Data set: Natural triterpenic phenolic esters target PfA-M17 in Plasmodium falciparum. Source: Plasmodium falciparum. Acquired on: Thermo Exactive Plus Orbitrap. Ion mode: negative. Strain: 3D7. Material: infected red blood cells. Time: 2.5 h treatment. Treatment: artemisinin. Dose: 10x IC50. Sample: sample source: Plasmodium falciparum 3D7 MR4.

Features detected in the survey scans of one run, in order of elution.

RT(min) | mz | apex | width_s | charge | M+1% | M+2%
17.95 | 255.123 | 1.9e6 | 5 | 1 | 15 | -
17.95 | 509.430 | 7.9e5 | 5 | 1 | 35 | -
17.96 | 557.415 | 2.7e6 | 6 | 1 | 30 | -
17.96 | 541.347 | 2.3e6 | 6 | 1 | 32 | -
17.96 | 585.519 | 2.1e6 | 4 | 1 | 33 | -
17.96 | 344.206 | 7.3e5 | 10 | 1 | 22 | -
17.96 | 496.399 | 4.7e5 | 5 | 1 | 35 | -
17.96 | 598.478 | 4.5e5 | 11 | - | - | -
17.96 | 458.274 | 4.4e5 | 6 | - | - | -
17.96 | 472.290 | 4.1e5 | 6 | - | - | -
17.97 | 286.201 | 2.3e6 | 15 | 1 | 16 | -
17.97 | 514.409 | 2.0e6 | 5 | 1 | 30 | -
17.97 | 543.399 | 1.4e6 | 6 | 1 | 31 | -
17.97 | 384.238 | 1.3e6 | 4 | 1 | 26 | -
17.97 | 289.164 | 1.3e6 | 8 | 1 | 17 | -
17.97 | 526.457 | 9.5e5 | 6 | 1 | 45 | -
17.97 | 584.498 | 8.0e5 | 9 | - | - | -
17.97 | 326.232 | 4.8e5 | 7 | - | - | -
17.97 | 530.424 | 4.8e5 | 13 | - | - | -
17.98 | 511.410 | 2.8e6 | 7 | 1 | 32 | -
17.98 | 301.212 | 1.1e6 | 8 | 1 | 17 | -
17.98 | 591.506 | 1.0e6 | 5 | 1 | 36 | -
17.98 | 389.286 | 8.3e5 | 8 | 1 | 17 | 39
17.98 | 499.410 | 7.7e5 | 11 | 1 | 29 | -
17.98 | 483.306 | 6.9e5 | 7 | 1 | 30 | -
17.98 | 320.235 | 5.0e5 | 6 | - | - | -
17.98 | 481.399 | 4.5e5 | 6 | 1 | 25 | -
17.98 | 444.368 | 4.1e5 | 5 | - | - | -
17.99 | 527.404 | 4.5e6 | 6 | 1 | 31 | 6
17.99 | 443.384 | 3.1e6 | 7 | 1 | 28 | -
17.99 | 514.457 | 2.1e6 | 6 | 1 | 34 | -
17.99 | 390.283 | 1.9e6 | 7 | 1 | 17 | -
17.99 | 531.436 | 1.8e6 | 8 | 1 | 29 | -
17.99 | 285.257 | 1.3e6 | 3 | - | - | -
17.99 | 344.279 | 1.0e6 | 6 | - | - | -
17.99 | 555.435 | 8.8e5 | 5 | 1 | 31 | -
17.99 | 492.415 | 8.7e5 | 6 | 1 | 29 | -
17.99 | 568.503 | 7.2e5 | 6 | - | - | -
17.99 | 487.301 | 6.8e5 | 7 | 1 | 29 | -
17.99 | 583.467 | 6.7e5 | 8 | 1 | 24 | -
17.99 | 460.363 | 6.3e5 | 8 | - | - | -
17.99 | 475.301 | 6.2e5 | 7 | - | - | -
17.99 | 458.347 | 6.1e5 | 8 | 1 | 26 | -
17.99 | 380.246 | 5.8e5 | 6 | - | - | -
17.99 | 482.204 | 5.3e5 | 7 | - | - | -
17.99 | 254.175 | 5.2e5 | 15 | - | - | -
17.99 | 545.451 | 5.1e5 | 5 | 1 | 33 | -
17.99 | 348.163 | 4.5e5 | 7 | - | - | -
17.99 | 285.252 | 4.5e5 | 6 | - | - | -
18.00 | 485.285 | 4.6e6 | 4 | 1 | 26 | -
18.00 | 497.431 | 3.4e6 | 10 | 1 | 34 | -
18.00 | 289.211 | 2.6e6 | 6 | 1 | 17 | -
18.00 | 515.295 | 1.4e6 | 6 | 1 | 23 | -
18.00 | 282.171 | 1.3e6 | 6 | 1 | 14 | -
18.00 | 366.261 | 1.3e6 | 10 | - | - | -
18.00 | 653.556 | 1.3e6 | 5 | 1 | 37 | -
18.00 | 528.436 | 8.2e5 | 6 | 1 | 34 | -
18.00 | 500.332 | 7.7e5 | 6 | 1 | 30 | -
18.00 | 499.446 | 6.3e5 | 10 | 1 | 35 | -
18.00 | 486.317 | 5.0e5 | 5 | - | - | -
18.00 | 304.175 | 4.9e5 | 14 | - | - | -
18.00 | 513.316 | 4.3e5 | 6 | - | - | -
18.00 | 353.047 | 4.0e5 | 4 | - | - | -
18.01 | 542.452 | 2.8e6 | 6 | 1 | 32 | 7
18.01 | 489.316 | 7.0e5 | 7 | 1 | 26 | -
18.01 | 252.196 | 5.3e5 | 6 | - | - | -
18.01 | 582.483 | 4.5e5 | 7 | 1 | 41 | -
18.02 | 543.436 | 1.8e6 | 6 | 1 | 35 | -
18.02 | 501.316 | 7.7e5 | 5 | 1 | 29 | -
18.02 | 284.126 | 4.2e5 | 6 | - | - | -
18.02 | 302.159 | 4.2e5 | 7 | - | - | -
18.03 | 317.207 | 4.4e6 | 6 | 1 | 18 | -
18.03 | 527.441 | 3.9e6 | 4 | 1 | 31 | 5
18.03 | 508.410 | 1.6e6 | 7 | 1 | 30 | -
18.03 | 318.191 | 1.1e6 | 7 | 1 | 16 | -
18.03 | 345.238 | 4.7e5 | 8 | - | - | -
18.03 | 515.332 | 4.0e5 | 12 | - | - | -
18.04 | 466.290 | 3.7e6 | 5 | 1 | 26 | 4
18.04 | 553.457 | 2.8e6 | 6 | 1 | 33 | 7
18.04 | 257.186 | 2.1e6 | 7 | 1 | 15 | -
18.04 | 485.358 | 1.7e6 | 4 | 1 | 25 | -
18.04 | 511.337 | 1.6e6 | 5 | 1 | 27 | -
18.04 | 524.405 | 5.0e5 | 7 | - | - | -
18.04 | 359.290 | 4.2e5 | 9 | - | - | -
18.04 | 569.451 | 4.0e5 | 8 | - | - | -
18.04 | 466.327 | 1.6e6 | 4 | 1 | 24 | -
18.04 | 399.358 | 1.6e6 | 6 | 1 | 21 | -
18.05 | 328.212 | 2.7e6 | 6 | 1 | 20 | -
18.05 | 356.243 | 1.7e6 | 6 | 1 | 20 | -
18.05 | 511.373 | 8.8e5 | 4 | 1 | 32 | -
18.05 | 447.296 | 7.8e5 | 5 | 1 | 28 | -
18.06 | 268.191 | 4.4e6 | 6 | 1 | 16 | -
18.06 | 312.180 | 4.3e6 | 6 | 1 | 17 | -
18.06 | 471.342 | 4.2e6 | 4 | 1 | 28 | 4
18.06 | 264.136 | 8.2e5 | 5 | - | - | -
18.06 | 298.274 | 3.9e5 | 5 | - | - | -
18.07 | 457.327 | 1.1e6 | 12 | 1 | 27 | -
18.07 | 453.441 | 6.3e5 | 7 | 1 | 31 | -
18.07 | 523.373 | 5.1e5 | 4 | - | - | -
18.08 | 316.211 | 4.1e6 | 6 | 1 | 17 | -
18.08 | 565.456 | 2.5e6 | 4 | 1 | 36 | -
18.08 | 452.312 | 6.5e5 | 4 | - | - | -
18.08 | 388.269 | 5.2e5 | 5 | - | - | -
18.08 | 368.243 | 5.0e5 | 4 | - | - | -
18.09 | 582.410 | 6.9e5 | 3 | 1 | 31 | -
18.09 | 275.186 | 5.3e5 | 7 | - | - | -
18.09 | 469.363 | 4.8e5 | 8 | 1 | 31 | -
18.10 | 331.223 | 5.2e5 | 22 | - | - | -
18.11 | 495.342 | 2.6e6 | 5 | 1 | 30 | -
18.11 | 301.176 | 6.4e5 | 5 | - | - | -
18.12 | 439.317 | 2.1e6 | 4 | 1 | 28 | -
18.12 | 284.150 | 8.3e5 | 5 | 1 | 17 | -
18.13 | 434.301 | 2.3e6 | 6 | 1 | 29 | -
18.13 | 469.290 | 2.0e6 | 7 | 1 | 26 | 6
18.13 | 483.306 | 8.6e5 | 10 | - | - | -
18.13 | 539.332 | 7.9e5 | 14 | 1 | 34 | -
18.13 | 459.306 | 7.6e5 | 10 | 1 | 22 | -
18.13 | 472.290 | 6.4e5 | 4 | 1 | 19 | -
18.13 | 331.172 | 6.2e5 | 10 | - | - | -
18.13 | 556.358 | 5.7e5 | 9 | 1 | 38 | -
18.13 | 585.410 | 5.6e5 | 4 | 1 | 36 | -
18.13 | 527.332 | 4.0e5 | 10 | - | - | -
18.14 | 525.353 | 2.8e6 | 7 | 1 | 34 | 5
18.14 | 465.295 | 7.6e5 | 4 | 1 | 24 | -
18.15 | 253.191 | 1.4e6 | 7 | 1 | 14 | -
18.15 | 308.147 | 1.4e6 | 7 | 1 | 15 | -
18.15 | 310.165 | 1.1e6 | 6 | 1 | 20 | -
18.15 | 513.353 | 8.2e5 | 24 | 1 | 29 | -
18.15 | 474.325 | 7.7e5 | 14 | 1 | 14 | -
18.15 | 262.120 | 6.1e5 | 7 | - | - | -
18.15 | 288.161 | 4.2e5 | 7 | - | - | -
18.16 | 475.277 | 4.1e6 | 6 | 1 | 27 | 5
18.16 | 499.301 | 2.0e6 | 9 | 1 | 33 | -
18.16 | 540.363 | 1.7e6 | 7 | 1 | 32 | 7
18.16 | 424.090 | 1.2e6 | 8 | 1 | 15 | -
18.16 | 480.343 | 9.1e5 | 6 | 1 | 33 | -
18.16 | 454.326 | 6.4e5 | 10 | 1 | 39 | -
18.16 | 413.353 | 5.9e5 | 6 | - | - | -
18.17 | 467.311 | 4.2e6 | 6 | 1 | 28 | 3
18.17 | 300.180 | 2.4e6 | 7 | 1 | 17 | -
18.17 | 287.196 | 2.0e6 | 6 | 1 | 16 | -
18.17 | 457.317 | 7.5e5 | 8 | - | - | -
18.17 | 400.233 | 6.5e5 | 9 | - | - | -
18.18 | 473.321 | 2.8e6 | 15 | - | - | -
18.18 | 284.251 | 1.1e6 | 7 | - | - | -
18.18 | 512.441 | 4.2e5 | 6 | - | - | -
18.19 | 511.410 | 4.1e6 | 7 | 1 | 32 | 5
18.19 | 523.337 | 2.2e6 | 10 | - | - | -
18.19 | 332.169 | 1.5e6 | 9 | 1 | 12 | -
18.19 | 284.252 | 1.3e6 | 4 | - | - | -
18.19 | 284.267 | 1.3e6 | 6 | - | - | -
18.19 | 261.170 | 8.7e5 | 7 | 1 | 15 | -
18.19 | 538.348 | 5.5e5 | 6 | 1 | 37 | -
18.19 | 510.353 | 3.9e5 | 10 | - | - | -
18.19 | 471.306 | 3.1e6 | 6 | 1 | 25 | 4
18.19 | 569.524 | 2.8e6 | 5 | 1 | 39 | 7
18.19 | 484.337 | 1.8e6 | 8 | 1 | 34 | -
18.19 | 443.312 | 1.6e6 | 5 | 1 | 23 | -
18.19 | 470.322 | 1.3e6 | 11 | 1 | 29 | -
18.19 | 346.186 | 5.6e5 | 5 | - | - | -
18.19 | 441.296 | 4.8e5 | 29 | 1 | 31 | -
18.19 | 427.280 | 4.0e5 | 5 | - | - | -
18.20 | 274.165 | 1.2e6 | 26 | 1 | 14 | -
18.20 | 256.227 | 8.2e5 | 6 | 1 | 18 | -
18.20 | 517.275 | 4.3e5 | 3 | - | - | -
18.20 | 528.372 | 4.0e5 | 6 | - | - | -
18.21 | 529.348 | 3.6e6 | 6 | 1 | 29 | 6
18.21 | 317.207 | 3.3e6 | 7 | 1 | 15 | -
18.21 | 542.452 | 5.1e5 | 5 | 1 | 36 | -
18.22 | 282.243 | 1.3e6 | 6 | 1 | 17 | -
18.22 | 438.285 | 5.6e5 | 7 | 1 | 22 | -
18.22 | 587.462 | 4.0e5 | 5 | - | - | -
18.23 | 443.384 | 8.6e5 | 10 | 1 | 26 | -
18.23 | 555.327 | 8.6e5 | 4 | 1 | 29 | -
18.23 | 509.431 | 5.3e5 | 5 | 1 | 42 | -
18.24 | 255.171 | 2.1e6 | 7 | 1 | 13 | -
18.24 | 303.191 | 1.1e6 | 7 | - | - | -
18.24 | 524.341 | 7.0e5 | 10 | - | - | -
18.25 | 409.269 | 4.5e5 | 6 | - | - | -
18.26 | 593.379 | 1.1e6 | 4 | 1 | 33 | -
18.26 | 527.441 | 1.1e6 | 7 | - | - | -
18.26 | 470.395 | 4.2e5 | 7 | - | - | -
18.27 | 493.363 | 8.6e5 | 6 | 1 | 33 | -
18.27 | 326.213 | 7.6e5 | 4 | - | - | -
18.28 | 507.379 | 5.4e5 | 4 | 1 | 31 | -
18.28 | 302.232 | 4.5e5 | 7 | - | - | -
18.28 | 491.348 | 4.3e5 | 7 | - | - | -
18.29 | 441.332 | 3.6e6 | 5 | 1 | 25 | -
18.29 | 499.447 | 1.3e6 | 6 | 1 | 33 | -
18.29 | 497.358 | 1.2e6 | 10 | 1 | 32 | -
18.29 | 365.243 | 9.3e5 | 7 | 1 | 18 | -
18.29 | 453.441 | 7.8e5 | 8 | 1 | 29 | -
18.29 | 479.384 | 6.9e5 | 4 | 1 | 35 | -
18.29 | 529.420 | 6.7e5 | 8 | 1 | 35 | -
18.29 | 512.369 | 5.9e5 | 11 | - | - | -
18.29 | 315.191 | 4.3e5 | 8 | - | - | -
18.30 | 475.353 | 2.4e6 | 4 | 1 | 32 | -
18.30 | 538.384 | 5.2e5 | 9 | - | - | -
18.30 | 298.237 | 4.4e5 | 6 | - | - | -
18.31 | 304.175 | 4.1e6 | 6 | 1 | 16 | -
18.31 | 467.311 | 3.0e6 | 5 | 1 | 26 | -
18.31 | 286.201 | 2.0e6 | 8 | 1 | 18 | -
18.31 | 455.348 | 2.0e6 | 4 | 1 | 24 | -
18.31 | 483.343 | 1.9e6 | 4 | 1 | 28 | -
18.31 | 328.285 | 1.1e6 | 5 | 1 | 19 | -
18.31 | 468.180 | 5.3e5 | 5 | - | - | -
18.31 | 521.358 | 5.0e5 | 6 | - | - | -
18.31 | 267.123 | 4.8e5 | 4 | - | - | -
18.31 | 499.337 | 4.6e5 | 7 | - | - | -
18.32 | 326.196 | 1.9e6 | 11 | - | - | -
18.32 | 481.327 | 1.6e6 | 4 | - | - | -
18.32 | 260.149 | 1.4e6 | 8 | - | - | -
18.32 | 468.343 | 1.4e6 | 9 | 1 | 30 | -
18.32 | 487.337 | 1.1e6 | 6 | 1 | 26 | -
18.32 | 412.269 | 1.0e6 | 4 | 1 | 27 | -
18.32 | 482.358 | 9.7e5 | 4 | 1 | 28 | -
18.32 | 481.363 | 9.4e5 | 5 | 1 | 27 | 29
18.32 | 525.426 | 7.5e5 | 5 | 1 | 24 | -
18.32 | 411.322 | 7.4e5 | 7 | - | - | -
18.32 | 283.154 | 7.1e5 | 11 | - | - | -
18.32 | 522.353 | 6.9e5 | 6 | - | - | -
18.32 | 497.322 | 6.8e5 | 7 | 1 | 28 | -
18.32 | 372.901 | 6.5e5 | 177 | - | - | -
18.32 | 596.462 | 5.7e5 | 6 | 1 | 36 | -
18.32 | 498.353 | 5.5e5 | 5 | - | - | -
18.32 | 351.264 | 5.5e5 | 7 | - | - | -
18.32 | 313.176 | 5.3e5 | 4 | - | - | -
18.32 | 554.379 | 4.9e5 | 6 | - | - | -
18.32 | 340.284 | 4.7e5 | 5 | - | - | -
18.32 | 327.264 | 4.5e5 | 7 | - | - | -
18.32 | 338.233 | 4.5e5 | 6 | - | - | -
18.32 | 520.374 | 4.1e5 | 7 | - | - | -
18.33 | 395.290 | 3.1e6 | 7 | 1 | 26 | -
18.33 | 369.311 | 1.5e6 | 7 | 1 | 24 | -
18.33 | 286.238 | 1.4e6 | 7 | 1 | 18 | -
18.33 | 284.150 | 1.3e6 | 10 | 1 | 17 | -
18.33 | 368.316 | 1.3e6 | 5 | 1 | 25 | 28
18.33 | 285.181 | 1.1e6 | 6 | - | - | -
18.33 | 543.363 | 8.7e5 | 21 | 1 | 36 | -
18.33 | 425.337 | 8.6e5 | 6 | 1 | 32 | -
18.33 | 506.358 | 8.5e5 | 6 | 1 | 34 | -
18.33 | 457.400 | 8.1e5 | 7 | 1 | 28 | -
18.33 | 353.280 | 7.6e5 | 7 | - | - | -
18.33 | 342.300 | 5.5e5 | 5 | - | - | -
18.33 | 481.400 | 5.1e5 | 6 | - | - | -
18.33 | 466.327 | 4.8e5 | 4 | - | - | -
18.33 | 624.530 | 4.3e5 | 6 | - | - | -
18.33 | 482.322 | 2.2e6 | 3 | 1 | 22 | -
18.33 | 421.306 | 1.8e6 | 6 | 1 | 27 | -
18.33 | 526.421 | 8.2e5 | 4 | 1 | 33 | -
18.34 | 468.307 | 3.3e6 | 4 | 1 | 24 | 15
18.34 | 301.212 | 1.5e6 | 18 | 1 | 16 | -
18.34 | 550.385 | 5.6e5 | 4 | - | - | -
18.34 | 495.379 | 5.6e5 | 6 | 1 | 27 | -
18.34 | 338.269 | 4.9e5 | 6 | - | - | -
18.35 | 352.248 | 3.5e6 | 4 | 1 | 22 | -
18.35 | 469.291 | 1.5e6 | 4 | 1 | 23 | -
18.35 | 536.369 | 1.2e6 | 6 | 1 | 29 | -
18.35 | 452.312 | 9.7e5 | 6 | 1 | 25 | -
18.35 | 294.170 | 9.4e5 | 8 | 1 | 17 | -
18.35 | 537.353 | 7.0e5 | 13 | 1 | 30 | -
18.35 | 340.248 | 5.4e5 | 6 | - | - | -
18.35 | 277.131 | 4.2e5 | 4 | - | - | -
18.36 | 453.332 | 4.3e6 | 5 | 1 | 27 | -
18.36 | 251.176 | 2.2e6 | 6 | 1 | 15 | -
18.36 | 383.254 | 6.7e5 | 4 | - | - | -
18.36 | 409.306 | 6.7e5 | 8 | 1 | 27 | -
18.36 | 293.186 | 6.6e5 | 5 | - | - | -
18.36 | 530.332 | 5.1e5 | 3 | - | - | -
18.36 | 474.306 | 4.7e5 | 6 | - | - | -
18.36 | 261.196 | 4.3e5 | 6 | - | - | -
18.36 | 457.363 | 4.3e5 | 6 | - | - | -
18.36 | 468.115 | 4.2e5 | 7 | 2 | 54 | -
18.36 | 354.264 | 4.1e5 | 10 | - | - | -
18.37 | 298.165 | 3.2e6 | 5 | 1 | 16 | -
18.37 | 438.285 | 1.9e6 | 3 | 1 | 29 | -
18.37 | 471.342 | 1.4e6 | 8 | 1 | 21 | -
18.37 | 493.327 | 5.7e5 | 19 | - | - | -
18.37 | 401.301 | 4.0e5 | 7 | - | - | -
18.38 | 332.222 | 6.7e5 | 5 | - | - | -
18.38 | 304.192 | 6.4e5 | 5 | - | - | -
18.38 | 485.358 | 4.3e5 | 9 | 1 | 34 | -
18.39 | 454.280 | 8.7e5 | 7 | 1 | 28 | -
18.40 | 437.301 | 4.6e6 | 8 | 1 | 26 | -
18.40 | 311.197 | 2.3e6 | 6 | 1 | 17 | -
18.40 | 296.222 | 1.5e6 | 6 | 1 | 16 | -
18.40 | 440.301 | 6.7e5 | 5 | 1 | 26 | -
18.40 | 937.238 | 4.2e5 | 6 | 1 | 51 | -
18.41 | 266.139 | 2.1e6 | 5 | 1 | 16 | -
18.41 | 456.296 | 1.4e6 | 7 | 1 | 25 | -
18.41 | 509.322 | 8.5e5 | 6 | 1 | 28 | -
18.41 | 556.358 | 5.8e5 | 6 | 1 | 30 | -
18.41 | 526.337 | 5.6e5 | 6 | 1 | 26 | -
18.41 | 337.285 | 5.6e5 | 7 | - | - | -
18.41 | 459.295 | 5.1e5 | 4 | - | - | -
18.41 | 559.358 | 4.1e5 | 4 | - | - | -
18.43 | 528.353 | 3.2e6 | 4 | 1 | 27 | -
18.43 | 475.277 | 4.2e5 | 5 | - | - | -
18.43 | 482.330 | 4.0e5 | 8 | - | - | -
18.44 | 523.337 | 2.2e6 | 6 | 1 | 30 | -
18.44 | 595.395 | 1.4e6 | 5 | 1 | 38 | -
18.44 | 612.421 | 6.0e5 | 7 | 1 | 37 | -
18.45 | 553.384 | 7.4e5 | 6 | 1 | 27 | -
18.45 | 708.551 | 4.9e5 | 5 | 1 | 44 | -
18.45 | 628.416 | 4.6e5 | 5 | 1 | 38 | -
18.46 | 527.368 | 1.4e6 | 6 | 1 | 34 | -
18.46 | 541.384 | 1.4e6 | 4 | 1 | 25 | 11
18.46 | 386.326 | 9.9e5 | 6 | 1 | 23 | -
18.46 | 334.178 | 9.8e5 | 6 | 1 | 17 | 34
18.46 | 357.311 | 8.1e5 | 8 | 1 | 22 | -
18.46 | 567.399 | 6.2e5 | 5 | 1 | 30 | -
18.46 | 404.226 | 4.8e5 | 6 | - | - | -
18.46 | 379.295 | 4.6e5 | 7 | 1 | 27 | -
18.47 | 428.312 | 1.6e6 | 12 | 1 | 25 | -
18.47 | 598.441 | 8.7e5 | 5 | 1 | 35 | -
18.47 | 545.379 | 6.1e5 | 11 | 1 | 29 | -
18.47 | 332.207 | 4.8e5 | 34 | - | - | -
18.47 | 596.426 | 4.7e5 | 6 | 1 | 34 | -
18.47 | 417.332 | 4.6e5 | 7 | - | - | -
18.48 | 314.196 | 4.5e6 | 10 | 1 | 18 | -
18.48 | 542.379 | 4.5e5 | 8 | 1 | 35 | -
18.48 | 557.379 | 1.1e6 | 5 | 1 | 30 | -
18.48 | 526.384 | 1.0e6 | 8 | 1 | 31 | -
18.49 | 367.295 | 3.7e6 | 17 | 1 | 24 | -
18.49 | 368.243 | 1.6e6 | 5 | 1 | 20 | -
18.49 | 384.274 | 5.6e5 | 5 | - | - | -
18.49 | 495.306 | 4.9e5 | 5 | 1 | 37 | -
18.50 | 250.180 | 5.9e5 | 9 | - | - | -
18.50 | 601.405 | 5.7e5 | 7 | 1 | 25 | -
18.51 | 469.363 | 9.5e5 | 12 | 1 | 29 | -
18.51 | 485.322 | 8.1e5 | 7 | 1 | 25 | -
18.51 | 294.243 | 6.8e5 | 8 | 1 | 20 | -
18.51 | 360.292 | 6.0e5 | 6 | - | - | -
18.51 | 318.191 | 4.9e5 | 7 | - | - | -
18.52 | 444.295 | 8.4e5 | 4 | 1 | 23 | -
18.52 | 409.342 | 4.4e5 | 9 | - | - | -
18.54 | 438.285 | 7.0e5 | 6 | 1 | 26 | -
18.55 | 356.207 | 4.5e6 | 6 | 1 | 18 | -
18.55 | 424.306 | 3.1e6 | 4 | 1 | 26 | -
18.55 | 425.337 | 1.4e6 | 7 | 1 | 29 | -
18.55 | 453.368 | 9.8e5 | 8 | 1 | 27 | -
18.55 | 285.181 | 7.8e5 | 5 | - | - | -
18.55 | 283.238 | 5.0e5 | 6 | - | - | -
18.55 | 319.215 | 4.7e5 | 5 | - | - | -
18.56 | 510.389 | 1.8e6 | 7 | 1 | 34 | -
18.56 | 581.415 | 1.6e6 | 8 | 1 | 33 | -
18.56 | 345.238 | 9.8e5 | 16 | - | - | -
18.56 | 331.238 | 5.6e5 | 5 | 1 | 29 | -
18.57 | 511.373 | 2.5e6 | 6 | 1 | 31 | 6
18.57 | 370.258 | 2.2e6 | 8 | 1 | 23 | -
18.57 | 525.389 | 1.8e6 | 4 | 1 | 28 | -
18.57 | 539.368 | 1.6e6 | 6 | 1 | 29 | -
18.57 | 583.467 | 9.6e5 | 6 | 1 | 33 | -
18.57 | 493.363 | 5.4e5 | 8 | 1 | 37 | -
18.57 | 510.342 | 5.3e5 | 9 | 1 | 27 | -
18.58 | 573.406 | 4.5e6 | 4 | 1 | 38 | 6
18.58 | 567.472 | 3.1e6 | 5 | 1 | 33 | 6
18.58 | 318.183 | 2.5e6 | 5 | 1 | 19 | 33
18.58 | 565.420 | 1.9e6 | 4 | 1 | 32 | -
18.58 | 572.409 | 1.3e6 | 4 | - | - | -
18.58 | 442.316 | 6.8e5 | 6 | 1 | 25 | -
18.58 | 650.509 | 5.7e5 | 6 | 1 | 42 | -
18.58 | 253.167 | 5.3e5 | 5 | - | - | -
18.58 | 498.342 | 5.2e5 | 6 | 1 | 28 | -
18.59 | 492.332 | 1.6e6 | 7 | 1 | 31 | -
18.60 | 284.149 | 1.8e6 | 6 | 1 | 14 | -
18.60 | 482.347 | 4.0e5 | 5 | - | - | -
18.61 | 397.306 | 3.4e6 | 7 | 1 | 26 | -
18.61 | 523.373 | 3.2e6 | 4 | 1 | 30 | -
18.61 | 266.175 | 3.1e6 | 10 | 1 | 17 | -
18.61 | 382.306 | 5.6e5 | 8 | - | - | -
18.62 | 330.191 | 2.4e6 | 8 | 1 | 19 | -
18.62 | 567.436 | 1.3e6 | 6 | 1 | 33 | -
18.63 | 655.488 | 5.7e5 | 4 | 1 | 40 | -
18.63 | 331.223 | 5.9e5 | 19 | - | - | -
18.64 | 362.217 | 1.7e6 | 12 | 1 | 21 | -
18.64 | 601.442 | 4.0e5 | 3 | - | - | -
18.65 | 312.217 | 3.5e6 | 6 | 1 | 19 | -
18.65 | 529.348 | 1.9e6 | 6 | 1 | 31 | -
18.65 | 269.186 | 1.4e6 | 6 | 1 | 17 | -
18.65 | 376.233 | 1.1e6 | 7 | - | - | -
18.65 | 299.197 | 9.7e5 | 8 | - | - | -
18.65 | 513.389 | 5.1e5 | 10 | - | - | -
18.65 | 299.149 | 4.1e5 | 11 | - | - | -
18.65 | 587.426 | 4.0e5 | 4 | - | - | -
18.66 | 346.239 | 2.0e6 | 5 | 1 | 19 | -
18.66 | 328.176 | 1.8e6 | 7 | 1 | 17 | -
18.66 | 512.321 | 6.2e5 | 4 | - | - | -
18.66 | 526.337 | 5.7e5 | 4 | - | - | -
18.66 | 522.353 | 5.6e5 | 11 | - | - | -
18.66 | 587.462 | 5.3e5 | 5 | - | - | -
18.66 | 338.173 | 5.3e5 | 6 | - | - | -
18.66 | 354.300 | 4.9e5 | 8 | - | - | -
18.66 | 345.243 | 4.0e5 | 3 | - | - | -
18.67 | 294.206 | 1.8e6 | 5 | 1 | 17 | -
18.67 | 291.170 | 1.5e6 | 4 | - | - | -
18.67 | 264.160 | 1.0e6 | 5 | - | - | -
18.67 | 497.395 | 9.6e5 | 4 | 1 | 27 | -
18.67 | 310.165 | 9.1e5 | 12 | - | - | -
18.67 | 345.279 | 6.9e5 | 7 | - | - | -
